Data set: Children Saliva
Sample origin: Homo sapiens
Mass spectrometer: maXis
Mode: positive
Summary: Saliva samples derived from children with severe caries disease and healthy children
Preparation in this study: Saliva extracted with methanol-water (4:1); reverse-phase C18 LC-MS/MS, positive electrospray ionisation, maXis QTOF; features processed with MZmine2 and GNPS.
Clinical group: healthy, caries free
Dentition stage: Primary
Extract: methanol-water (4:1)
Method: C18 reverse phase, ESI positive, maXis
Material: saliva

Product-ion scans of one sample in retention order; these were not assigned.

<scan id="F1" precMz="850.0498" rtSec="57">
<moz>807.996 808.996 246.999 522.805 299.923 746.670 572.697 773.877 226.107 655.974 675.982 810.003 143.106 572.069</moz>
<rel>100 37 23 20 17 16 16 15 14 13 12 11 10 10</rel>
</scan>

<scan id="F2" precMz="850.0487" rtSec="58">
<moz>808.002 850.050 809.020 287.996 228.111 339.933 236.956 525.739 680.017 452.933 813.218 411.930 338.937 738.811</moz>
<rel>100 29 18 16 13 13 13 12 12 10 10 6 5 5</rel>
</scan>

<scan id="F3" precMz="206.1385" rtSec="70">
<moz>206.136 188.126 142.971 170.116 186.939 159.970 146.077</moz>
<rel>100 12 9 6 6 5 5</rel>
</scan>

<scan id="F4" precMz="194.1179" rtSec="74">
<moz>194.120 173.038 97.993 181.878 151.148 161.053</moz>
<rel>100 32 31 29 6 3</rel>
</scan>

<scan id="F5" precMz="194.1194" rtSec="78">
<moz>109.098 181.033 185.054 98.061 135.045 157.008</moz>
<rel>100 83 73 71 58 56</rel>
</scan>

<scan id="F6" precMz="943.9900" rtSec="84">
<moz>944.003 892.973 498.879 384.844 659.085 714.746 701.102 834.685 324.767 819.124 753.663 728.587</moz>
<rel>100 14 13 12 9 9 7 7 6 6 4 3</rel>
</scan>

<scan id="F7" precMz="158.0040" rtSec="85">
<moz>158.001 116.976 125.004 106.990 139.965</moz>
<rel>100 96 70 47 20</rel>
</scan>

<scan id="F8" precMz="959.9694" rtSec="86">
<moz>959.967 615.733 426.776 957.982 572.774 790.020 635.816 779.527 245.226 549.868 551.109</moz>
<rel>100 28 25 20 20 17 17 15 14 13 4</rel>
</scan>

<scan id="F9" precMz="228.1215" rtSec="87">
<moz>204.965 145.937 90.899 121.973 176.087 193.048</moz>
<rel>100 63 56 54 52 40</rel>
</scan>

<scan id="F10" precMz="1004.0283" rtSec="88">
<moz>944.003 944.989 651.691 506.226 943.899 671.528 659.868 484.379 699.376 782.818 985.040 832.735 944.072 949.490</moz>
<rel>100 42 27 19 17 17 16 15 14 14 14 12 12 5</rel>
</scan>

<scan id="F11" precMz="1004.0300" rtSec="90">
<moz>944.001 944.999 290.794 820.854 946.021 442.995 662.729 828.131 943.881 361.305 986.002 945.130</moz>
<rel>100 46 19 15 14 10 10 10 9 9 6 5</rel>
</scan>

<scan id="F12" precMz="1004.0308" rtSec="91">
<moz>943.994 944.986 944.098 305.243 699.002 832.965 944.837 697.403 944.386 946.178 847.863 258.117</moz>
<rel>100 22 11 11 8 6 5 5 5 3 3 2</rel>
</scan>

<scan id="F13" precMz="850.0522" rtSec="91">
<moz>808.001 809.004 461.004 850.044 696.931 563.963 808.311 452.949 720.784 178.947 543.965 810.045 544.935 425.307</moz>
<rel>100 29 21 20 17 15 15 15 13 13 11 11 10 10</rel>
</scan>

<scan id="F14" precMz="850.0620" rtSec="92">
<moz>807.986 808.015 750.874 226.103 545.954 228.129 587.151 696.991 592.032 731.147 543.977 639.810 809.022 400.767</moz>
<rel>100 97 31 28 28 27 27 26 25 20 20 16 16 15</rel>
</scan>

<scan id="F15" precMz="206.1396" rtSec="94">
<moz>128.954 163.937 135.117 189.150 114.976 188.121 170.113 121.009 165.958</moz>
<rel>100 70 67 60 52 52 49 47 32</rel>
</scan>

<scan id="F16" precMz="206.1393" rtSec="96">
<moz>206.142 188.131 186.960 102.053 184.978 170.116 147.999</moz>
<rel>100 50 34 23 19 15 12</rel>
</scan>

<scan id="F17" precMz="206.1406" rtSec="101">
<moz>206.142 186.953 117.089 145.959 103.073 114.978 190.084 145.930 157.000 179.991</moz>
<rel>100 22 19 19 16 15 13 12 11 4</rel>
</scan>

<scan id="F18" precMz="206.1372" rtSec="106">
<moz>206.140 188.128 128.951 189.027 168.938 186.973 171.067 159.957 76.082 163.938</moz>
<rel>100 35 17 13 11 10 10 8 7 2</rel>
</scan>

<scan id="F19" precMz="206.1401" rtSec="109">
<moz>206.136 102.054 163.940 170.114 189.173 204.046 125.986 188.122 76.078</moz>
<rel>100 11 10 10 10 9 8 5 4</rel>
</scan>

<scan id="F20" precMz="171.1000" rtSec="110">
<moz>171.100 130.006 141.009 148.015</moz>
<rel>100 50 24 17</rel>
</scan>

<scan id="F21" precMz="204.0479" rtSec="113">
<moz>204.048 187.024 188.020 125.971 144.103 186.109</moz>
<rel>100 94 25 23 23 20</rel>
</scan>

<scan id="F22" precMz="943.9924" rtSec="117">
<moz>943.994 228.120 577.137 643.974 659.168 563.230 923.372 235.049 428.885 804.246 869.726 375.980 922.662 742.689</moz>
<rel>100 16 14 12 12 9 9 8 8 8 7 6 6 6</rel>
</scan>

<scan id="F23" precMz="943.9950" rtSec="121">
<moz>943.992 259.048 433.200 537.711 699.895 430.988 753.736 545.902 600.977 768.085 692.561 488.689 696.925</moz>
<rel>100 17 15 14 13 13 12 9 9 8 7 7 3</rel>
</scan>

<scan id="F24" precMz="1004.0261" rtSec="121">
<moz>943.995 793.941 700.211 373.004 853.755 945.984 944.097 917.334 942.774 944.981 622.648 984.995 745.977 582.612</moz>
<rel>100 19 13 12 12 12 10 10 9 9 9 8 7 7</rel>
</scan>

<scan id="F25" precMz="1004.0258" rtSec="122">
<moz>943.987 944.992 946.024 542.866 622.920 673.963 801.859 434.899 624.721 943.869 953.480 965.890 837.979 910.038</moz>
<rel>100 34 23 21 20 20 19 16 16 12 11 10 10 10</rel>
</scan>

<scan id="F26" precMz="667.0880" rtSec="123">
<moz>622.030 331.946 457.976 585.372 623.035 331.970 418.963 266.005 455.984 626.709 496.981 501.767 540.016 624.055</moz>
<rel>100 14 10 9 9 8 8 7 7 7 7 7 6 6</rel>
</scan>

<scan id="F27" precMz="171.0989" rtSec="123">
<moz>171.099 130.006 127.992 149.942 144.102 148.974 109.954</moz>
<rel>100 14 8 5 5 5 5</rel>
</scan>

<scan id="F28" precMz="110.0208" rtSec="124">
<moz>87.006 96.008 110.022 99.017</moz>
<rel>100 43 42 33</rel>
</scan>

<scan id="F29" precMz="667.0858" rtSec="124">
<moz>622.027 540.004 623.031 469.964 252.947 592.304 558.008 245.935 353.962 549.228 270.000 254.924 587.913 260.062</moz>
<rel>100 23 17 9 8 8 8 8 7 7 7 6 6 6</rel>
</scan>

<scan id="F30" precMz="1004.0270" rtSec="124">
<moz>943.996 460.801 228.120 944.962 942.309 293.100 538.770 208.102 402.773 868.789 826.242 596.114 866.524 628.201</moz>
<rel>100 24 22 21 20 18 17 16 14 14 13 12 12 11</rel>
</scan>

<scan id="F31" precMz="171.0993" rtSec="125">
<moz>171.098 111.079 109.977 146.020 148.018 131.109 130.009</moz>
<rel>100 12 10 9 8 8 7</rel>
</scan>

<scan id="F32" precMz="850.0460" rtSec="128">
<moz>807.994 225.120 591.247 774.249 850.038 472.210 228.119 384.072 566.933 635.780 281.101 503.946 516.776 597.044</moz>
<rel>100 18 16 16 15 13 13 13 11 10 10 10 9 9</rel>
</scan>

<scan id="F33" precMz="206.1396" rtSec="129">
<moz>206.141 188.123 145.087 142.964 173.014 172.994</moz>
<rel>100 13 10 9 3 2</rel>
</scan>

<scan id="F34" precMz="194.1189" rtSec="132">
<moz>194.122 149.044 153.049</moz>
<rel>100 22 21</rel>
</scan>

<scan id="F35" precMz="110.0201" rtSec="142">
<moz>90.016 110.020 77.999 82.994 87.002</moz>
<rel>100 85 84 81 76</rel>
</scan>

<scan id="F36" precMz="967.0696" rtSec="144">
<moz>922.014 923.010 789.996 924.015 677.987 678.984 256.142 543.953 726.909 565.969 324.941 563.982</moz>
<rel>100 16 12 6 6 3 2 2 2 2 2 2</rel>
</scan>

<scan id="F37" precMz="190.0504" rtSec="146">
<moz>190.047 172.043 148.079 121.978</moz>
<rel>100 40 35 34</rel>
</scan>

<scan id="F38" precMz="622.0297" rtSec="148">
<moz>622.031 540.011 477.997 273.975 352.940 227.931 595.282 478.976 241.937 475.987 243.937 289.940 442.978 541.040</moz>
<rel>100 10 5 4 4 3 3 3 3 3 3 3 3 3</rel>
</scan>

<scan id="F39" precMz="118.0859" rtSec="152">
<moz>118.085 117.105 118.555</moz>
<rel>100 12 3</rel>
</scan>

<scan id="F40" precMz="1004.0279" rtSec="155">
<moz>943.998 945.007 182.086 848.708 624.974 885.116 794.692 896.394 776.928 860.617 143.054 945.820 705.742 724.174</moz>
<rel>100 48 23 18 18 14 13 13 13 12 12 11 11 10</rel>
</scan>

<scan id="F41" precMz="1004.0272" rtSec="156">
<moz>944.000 945.002 558.784 793.748 572.808 710.960 858.268 947.007 297.203 641.985 498.914 263.198 944.892 929.466</moz>
<rel>100 29 16 16 15 14 14 12 11 11 10 10 9 9</rel>
</scan>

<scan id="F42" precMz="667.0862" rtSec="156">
<moz>622.034 540.002 270.923 332.935 265.942 540.961 416.962 281.162 565.135 624.026 578.127 270.013 353.956 646.916</moz>
<rel>100 19 10 10 10 9 8 7 7 7 6 6 6 6</rel>
</scan>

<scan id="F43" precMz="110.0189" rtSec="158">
<moz>99.012 110.023 87.000 88.024</moz>
<rel>100 98 85 77</rel>
</scan>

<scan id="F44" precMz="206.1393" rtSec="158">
<moz>206.136 102.054 188.127 115.081 114.974 170.119 123.073 181.950</moz>
<rel>100 21 18 17 17 14 13 11</rel>
</scan>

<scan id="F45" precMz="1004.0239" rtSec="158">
<moz>943.989 823.781 441.036 945.002 899.583 153.063 408.758 256.952 825.209 874.149 648.895 945.982 996.024 208.092</moz>
<rel>100 24 21 18 14 14 14 13 13 13 12 12 12 12</rel>
</scan>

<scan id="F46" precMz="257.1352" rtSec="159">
<moz>103.080 99.117 151.075 251.055 225.119 165.088 125.989 163.071 211.059 197.219 183.792 184.797 195.089</moz>
<rel>100 75 64 59 55 52 51 41 39 36 19 18 13</rel>
</scan>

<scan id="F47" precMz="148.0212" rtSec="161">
<moz>130.008 123.968 112.079 130.033 138.019</moz>
<rel>100 27 25 19 18</rel>
</scan>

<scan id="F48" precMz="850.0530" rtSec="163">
<moz>807.994 850.053 470.189 734.906 276.217 451.957 711.764 325.163 807.918 223.100 758.723 583.964 722.919 808.982</moz>
<rel>100 75 21 18 17 16 16 14 14 14 13 13 12 12</rel>
</scan>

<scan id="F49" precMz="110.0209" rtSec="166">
<moz>98.513 99.014 110.021 89.506 102.134</moz>
<rel>100 35 25 8 5</rel>
</scan>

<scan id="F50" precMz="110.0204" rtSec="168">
<moz>92.902 87.003 87.116</moz>
<rel>100 79 30</rel>
</scan>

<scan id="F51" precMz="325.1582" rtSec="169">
<moz>325.156 291.202 133.099 111.078 207.173 285.048 315.040 238.050 305.996 286.277 167.085 323.286 281.251 241.009</moz>
<rel>100 27 25 24 23 23 23 22 21 21 20 20 20 19</rel>
</scan>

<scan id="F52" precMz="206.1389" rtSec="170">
<moz>206.138 170.123</moz>
<rel>100 11</rel>
</scan>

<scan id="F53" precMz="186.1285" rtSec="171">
<moz>99.062 141.958 163.120 169.126 163.134 145.098</moz>
<rel>100 49 42 42 39 16</rel>
</scan>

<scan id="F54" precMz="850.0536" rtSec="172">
<moz>808.009 809.006 463.878 563.977 246.919 435.181 616.704 256.121 738.574 675.979 809.823 763.822 516.130 695.979</moz>
<rel>100 27 21 21 19 19 18 18 17 16 15 15 12 12</rel>
</scan>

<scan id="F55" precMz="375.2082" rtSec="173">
<moz>207.100 285.147 267.130 163.066 343.190 235.109 177.113 283.119 299.166 255.127 272.143 324.021 206.073 271.150</moz>
<rel>100 67 60 51 44 24 22 19 19 18 17 17 16 16</rel>
</scan>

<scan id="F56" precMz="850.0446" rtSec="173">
<moz>808.010 850.045 398.202 583.200 675.914 810.013 505.921 606.788 339.936 353.049 693.997 390.077 655.667 482.897</moz>
<rel>100 41 26 25 24 23 22 20 20 20 20 18 17 17</rel>
</scan>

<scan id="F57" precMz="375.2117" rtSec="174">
<moz>267.133 343.182 163.073 195.102 285.142 361.196 177.089 207.103 283.148 314.155 239.126 165.088 268.131 311.159</moz>
<rel>100 81 51 45 41 38 34 32 28 28 23 21 17 17</rel>
</scan>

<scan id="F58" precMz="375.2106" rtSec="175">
<moz>267.132 343.188 163.072 165.090 195.098 207.096 361.200 177.088 314.167 283.150 311.160 235.104 285.146 282.135</moz>
<rel>100 89 61 60 58 51 49 41 31 29 26 22 19 18</rel>
</scan>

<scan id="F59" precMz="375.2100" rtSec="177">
<moz>267.130 343.183 163.072 314.157 195.097 165.087 207.101 285.143 361.189 311.160 177.089 239.127 164.073 283.155</moz>
<rel>100 89 60 47 43 40 37 35 30 29 28 24 24 19</rel>
</scan>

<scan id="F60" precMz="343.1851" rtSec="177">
<moz>163.073 267.135 285.147 239.120 165.086 283.149 268.132 206.079 177.094 209.045 140.073 167.141 276.911 111.079</moz>
<rel>100 57 55 46 45 33 32 27 24 21 19 18 16 16</rel>
</scan>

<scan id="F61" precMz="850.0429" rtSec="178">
<moz>808.004 850.050 256.850 226.911 675.658 505.753 517.868 808.062 392.912 807.871 250.097 617.008 329.981 571.840</moz>
<rel>100 55 26 19 18 18 17 17 16 15 15 14 14 14</rel>
</scan>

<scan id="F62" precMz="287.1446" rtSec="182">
<moz>228.120 168.004 269.149 226.050 199.019 167.914 192.839 263.878 239.076 225.110 285.085 163.075 285.276 243.116</moz>
<rel>100 44 42 41 41 40 36 36 34 33 28 25 22 15</rel>
</scan>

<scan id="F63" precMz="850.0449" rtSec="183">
<moz>808.003 675.978 384.785 221.088 847.417 811.017 367.037 474.947 646.115 354.115 234.963 792.135 256.112 339.925</moz>
<rel>100 23 20 19 18 16 15 14 14 13 13 13 13 12</rel>
</scan>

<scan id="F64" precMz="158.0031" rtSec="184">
<moz>158.003 106.993 125.001 148.019 139.968</moz>
<rel>100 69 31 29 26</rel>
</scan>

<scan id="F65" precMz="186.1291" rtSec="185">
<moz>163.116 163.091 125.963 167.104 162.002 181.108 112.955 114.094 165.120 183.012 75.031 130.086 146.961 181.139</moz>
<rel>100 36 29 27 25 24 23 22 22 22 22 19 17 16</rel>
</scan>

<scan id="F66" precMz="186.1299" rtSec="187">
<moz>186.128 163.114 145.103 181.126 109.065 182.133 140.998 145.932 167.106 162.927 167.002 139.081 125.988 141.976</moz>
<rel>100 33 15 13 12 12 10 10 9 8 7 7 6 4</rel>
</scan>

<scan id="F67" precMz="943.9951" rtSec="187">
<moz>943.995 563.065 228.123 336.032 198.898 497.551 566.654 735.172 879.369 552.862 644.030 910.817 816.695 877.058</moz>
<rel>100 33 20 20 19 19 18 17 16 14 14 12 10 10</rel>
</scan>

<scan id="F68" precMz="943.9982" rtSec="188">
<moz>943.987 866.230 454.836 552.998 827.870 632.834 530.931 293.147 463.032 502.806 651.076 448.863 453.862 763.619</moz>
<rel>100 16 15 15 14 14 12 11 11 10 9 9 8 8</rel>
</scan>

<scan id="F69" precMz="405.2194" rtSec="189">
<moz>239.121 238.111 207.099 163.072 285.141 195.093 101.073 343.180 336.919 362.198 165.078 257.986 208.098 314.158</moz>
<rel>100 71 69 64 51 42 38 38 31 31 30 30 30 29</rel>
</scan>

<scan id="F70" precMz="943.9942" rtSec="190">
<moz>943.992 228.123 851.583 262.142 653.897 499.840 846.949 406.838 715.875 449.037 809.966 413.173 416.845 340.239</moz>
<rel>100 12 11 11 10 10 9 9 9 8 8 8 8 7</rel>
</scan>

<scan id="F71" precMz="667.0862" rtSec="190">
<moz>622.030 476.006 375.881 635.367 455.992 331.954 479.850 508.749 558.051 556.239 558.009 393.303 623.027 228.128</moz>
<rel>100 15 13 11 11 10 10 10 9 9 8 8 8 8</rel>
</scan>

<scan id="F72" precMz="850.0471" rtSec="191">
<moz>807.997 850.045 675.966 295.922 391.935 597.951 303.012 583.067 506.816 797.805 807.917 809.015 655.964 806.582</moz>
<rel>100 48 22 17 14 13 13 12 12 11 11 10 10 10</rel>
</scan>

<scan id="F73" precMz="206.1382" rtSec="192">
<moz>206.136 129.094 184.980 188.130 170.119 103.077 138.965 188.019</moz>
<rel>100 37 36 27 26 22 17 5</rel>
</scan>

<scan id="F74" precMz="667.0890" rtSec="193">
<moz>622.038 623.038 624.035 558.022 207.952 226.108 247.874 540.008 621.977 418.987 455.989 407.925 337.777 625.220</moz>
<rel>100 67 21 18 15 15 15 15 13 13 12 12 11 11</rel>
</scan>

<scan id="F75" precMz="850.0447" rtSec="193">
<moz>808.005 850.035 228.125 629.723 167.937 428.021 523.994 467.885 552.012 421.948 511.257 690.833 411.949 809.021</moz>
<rel>100 52 24 21 21 21 18 18 17 17 17 16 15 13</rel>
</scan>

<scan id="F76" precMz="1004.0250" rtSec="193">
<moz>943.998 945.003 143.057 788.412 820.602 869.420 561.154 724.879 744.236 945.984 845.834 922.940 958.533 950.973</moz>
<rel>100 41 19 19 18 13 11 11 11 10 10 9 8 6</rel>
</scan>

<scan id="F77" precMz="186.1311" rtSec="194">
<moz>163.116 186.128 127.095 145.102 168.101 103.057 158.124 168.131 164.091 164.113 146.996 150.903 180.006 161.084</moz>
<rel>100 85 15 14 13 13 12 12 11 11 11 10 10 4</rel>
</scan>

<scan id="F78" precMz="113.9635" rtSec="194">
<moz>113.966</moz>
<rel>100</rel>
</scan>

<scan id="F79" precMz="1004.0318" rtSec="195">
<moz>943.996 945.004 945.049 507.031 459.978 947.774 228.124 875.445 946.028 609.888 699.609 590.712 713.836 870.053</moz>
<rel>100 31 18 16 16 14 14 14 13 12 12 10 9 9</rel>
</scan>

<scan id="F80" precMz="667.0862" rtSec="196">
<moz>622.032 464.653 308.860 540.019 352.949 492.505 549.903 311.990 288.107 622.115 308.973 622.276 455.978 373.965</moz>
<rel>100 13 11 10 10 10 10 9 9 9 9 8 8 7</rel>
</scan>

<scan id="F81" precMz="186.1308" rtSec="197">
<moz>145.103 163.117 159.124 164.119 119.984 130.105 145.986 162.098 163.942 181.129 143.958 140.996 161.948 99.062</moz>
<rel>100 89 40 31 29 28 24 23 22 22 21 19 18 18</rel>
</scan>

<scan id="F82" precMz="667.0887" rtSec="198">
<moz>622.027 654.582 421.041 540.008 623.037 509.161 552.357 182.025 380.238 420.987 302.083 441.910 140.067 633.834</moz>
<rel>100 19 12 10 10 9 8 8 8 7 7 7 7 7</rel>
</scan>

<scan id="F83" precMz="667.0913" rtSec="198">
<moz>622.024 623.029 290.980 214.082 589.196 355.345 560.020 248.920 333.065 519.729 431.963 541.787 624.045 587.429</moz>
<rel>100 26 16 16 14 14 13 12 11 11 10 10 10 9</rel>
</scan>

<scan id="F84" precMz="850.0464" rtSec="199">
<moz>807.994 850.039 550.907 363.078 809.002 543.113 224.124 228.128 675.983 236.867 545.730 811.278 431.956 475.001</moz>
<rel>100 46 29 25 20 19 19 18 16 16 15 14 13 13</rel>
</scan>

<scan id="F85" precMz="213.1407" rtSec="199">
<moz>213.141 195.127 178.057 179.098 129.047 209.032 131.927 169.123 195.219</moz>
<rel>100 14 12 11 10 10 8 7 2</rel>
</scan>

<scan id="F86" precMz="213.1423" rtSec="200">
<moz>213.139 154.940 195.120 113.014 169.019 196.124 197.120 195.040 195.098 195.978</moz>
<rel>100 15 12 11 9 9 8 3 3 3</rel>
</scan>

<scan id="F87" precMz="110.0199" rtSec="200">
<moz>99.015 87.004 91.023 110.018 86.051 100.913 99.996 90.057</moz>
<rel>100 85 85 75 32 31 30 22</rel>
</scan>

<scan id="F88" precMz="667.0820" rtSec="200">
<moz>622.026 623.032 293.129 583.425 431.859 467.761 420.820 394.068 356.256 340.071 426.841 540.002 623.456 415.976</moz>
<rel>100 25 18 17 17 16 15 15 14 13 12 11 11 10</rel>
</scan>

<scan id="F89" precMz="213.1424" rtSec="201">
<moz>213.143 127.029 131.925 146.851 125.095 195.125 198.102 90.903</moz>
<rel>100 11 9 8 7 7 6 5</rel>
</scan>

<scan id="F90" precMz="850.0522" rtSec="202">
<moz>808.005 808.998 675.992 179.992 319.849 383.005 362.845 472.176 748.819 737.860 389.973 181.060 468.800 339.930</moz>
<rel>100 31 21 21 18 18 16 15 15 14 14 13 12 12</rel>
</scan>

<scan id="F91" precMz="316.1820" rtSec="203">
<moz>163.073 239.125 207.101 177.089 209.113 163.037 240.119 98.072 253.151 234.894 195.140 257.020 179.101 239.093</moz>
<rel>100 70 20 10 9 7 6 5 5 4 4 4 3 3</rel>
</scan>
